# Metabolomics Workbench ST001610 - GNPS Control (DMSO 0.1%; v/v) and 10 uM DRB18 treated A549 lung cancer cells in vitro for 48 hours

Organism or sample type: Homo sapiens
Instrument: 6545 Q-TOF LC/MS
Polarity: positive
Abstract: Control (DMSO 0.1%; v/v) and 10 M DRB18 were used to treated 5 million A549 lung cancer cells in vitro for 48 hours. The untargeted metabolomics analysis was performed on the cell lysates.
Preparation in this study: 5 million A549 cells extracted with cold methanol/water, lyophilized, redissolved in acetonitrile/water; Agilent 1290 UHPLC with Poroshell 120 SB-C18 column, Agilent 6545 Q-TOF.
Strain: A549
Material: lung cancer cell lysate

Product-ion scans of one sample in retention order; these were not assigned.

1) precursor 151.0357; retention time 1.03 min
66.019 942
67.019 242
68.016 202
68.982 999
69.982 185
70.979 123
80.047 22
82.015 52
83.012 29
86.992 10
96.986 20
110.010 526
110.970 15
111.008 89
112.008 93
135.029 12

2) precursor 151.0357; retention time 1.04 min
66.019 733
67.019 120
68.016 134
68.982 999
69.982 100
70.979 127
81.066 10
82.013 30
83.016 10
84.012 12
110.009 459
111.010 48
112.007 83
113.011 12

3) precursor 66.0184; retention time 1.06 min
49.998 91
50.989 626
51.985 913
52.979 77
53.021 54
54.015 100
60.511 999
61.012 106
61.509 267

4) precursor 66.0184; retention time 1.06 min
49.998 34
50.988 645
51.984 999
53.026 15
53.519 93
60.511 579
60.994 42
61.013 176
61.509 128

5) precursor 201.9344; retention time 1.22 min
156.886 24
201.934 999

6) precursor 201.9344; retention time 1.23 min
201.934 999
201.965 29

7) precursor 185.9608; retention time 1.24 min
185.029 22
185.069 50
185.961 999
186.013 11

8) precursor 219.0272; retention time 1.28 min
60.080 22
104.106 196
219.027 999

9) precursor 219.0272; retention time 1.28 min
86.100 28
104.106 488
151.948 10
219.027 999

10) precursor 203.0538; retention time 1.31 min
86.097 372
112.110 999
129.135 561
146.979 821
203.052 642

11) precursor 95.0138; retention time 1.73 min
62.991 262
64.969 206
69.034 73
79.993 98
95.014 999

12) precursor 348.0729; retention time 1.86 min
97.028 5
136.062 53
137.046 111
138.049 9
348.073 999

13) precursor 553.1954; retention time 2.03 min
76.021 195
77.022 19
84.045 42
130.049 68
133.041 12
137.044 10
144.010 13
145.013 20
162.022 267
164.018 31
179.049 999
180.049 77
181.046 85
187.053 17
215.046 13
233.060 218
234.064 32
235.049 13
245.063 23
250.057 13
290.081 19
291.070 41
308.093 665
309.094 73
310.096 58
388.007 15

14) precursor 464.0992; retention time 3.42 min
74.006 165
76.022 964
88.023 139
116.009 63
130.049 215
131.048 103
135.026 65
136.062 89
140.013 109
144.014 92
157.014 519
158.016 134
162.023 999
163.026 179
164.015 109
179.050 646
181.039 94
187.053 81
214.020 88
232.029 645
254.008 129
282.020 72
317.040 78
335.058 251
336.050 146
389.069 307
390.065 103
401.070 102

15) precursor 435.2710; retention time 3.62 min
60.080 48
62.084 21
74.008 18
85.027 131
136.065 13
144.010 19
151.046 13
159.065 20
160.067 17
162.021 237
164.018 28
168.016 18
179.051 28
204.034 25
218.139 999
219.144 100
220.140 42
276.952 15
307.056 31
308.067 16
309.065 20
343.055 17
361.067 63
368.062 13

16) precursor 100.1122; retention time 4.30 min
55.052 29
60.986 38
72.936 13
83.086 36
84.045 16
100.112 999

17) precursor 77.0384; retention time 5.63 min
50.019 11
51.023 265
52.029 36
53.034 21
77.038 999

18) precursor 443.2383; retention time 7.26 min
70.065 20
89.060 148
117.056 15
132.081 16
133.085 139
134.085 29
146.061 59
159.098 15
170.061 25
183.109 27
188.072 999
189.072 101
190.074 14
195.114 13
205.100 480
206.101 77
207.099 11
229.098 15
239.150 175
240.151 53
243.040 16
300.087 11
400.696 18
425.265 20

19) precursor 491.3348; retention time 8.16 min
57.032 18
60.082 58
70.065 22
73.084 17
74.059 13
76.023 17
85.028 103
120.081 18
129.100 13
139.086 26
177.028 14
187.097 104
201.117 13
246.171 999
247.174 137
359.180 20
485.273 18

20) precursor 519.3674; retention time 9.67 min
72.081 15
85.028 116
86.032 12
86.094 11
99.079 29
120.079 23
136.073 11
201.109 70
260.187 999
261.192 195
262.193 22
355.173 10
374.167 12

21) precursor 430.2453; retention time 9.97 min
69.068 10
81.033 20
81.069 41
84.079 23
89.063 11
102.093 49
115.040 51
117.037 17
123.117 313
124.120 42
133.049 18
159.067 74
176.094 23
176.104 18
216.124 999
217.129 138
242.137 53
255.167 19
298.210 16
430.248 201

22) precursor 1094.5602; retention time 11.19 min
56.047 23
72.078 38
104.051 68
129.103 39
144.060 30
242.188 30
245.094 50
246.094 33
275.173 57
316.150 22
344.166 74
364.152 34
388.256 41
413.177 24
431.187 35
535.314 23
536.328 31
542.232 92
543.235 41
560.240 49
561.242 31
707.307 88
708.300 40
708.344 28
709.316 36
751.392 23
820.385 35
1094.558 999

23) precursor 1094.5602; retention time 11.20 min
72.081 32
84.080 39
104.053 36
120.079 20
122.057 18
129.102 159
147.074 40
154.048 26
245.096 65
275.170 112
344.165 104
364.150 17
366.129 17
388.258 51
413.191 35
431.202 22
432.201 22
535.324 37
542.229 85
543.232 58
560.238 43
561.236 32
562.245 21
707.304 125
708.308 45
820.396 32
952.997 22
1094.559 999

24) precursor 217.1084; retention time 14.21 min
67.052 27
73.010 29
95.088 26
109.063 17
118.998 119
120.000 33
133.010 73
135.029 999
136.029 121
137.031 33
137.088 42
217.107 24

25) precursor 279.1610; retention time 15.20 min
57.069 111
58.075 13
93.073 11
149.024 999
150.026 100

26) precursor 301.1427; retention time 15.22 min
71.084 999
130.127 583
132.041 252
205.124 160
245.075 853

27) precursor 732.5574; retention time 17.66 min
184.074 79
732.559 999

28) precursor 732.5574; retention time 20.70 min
184.074 61
705.553 10
732.558 999
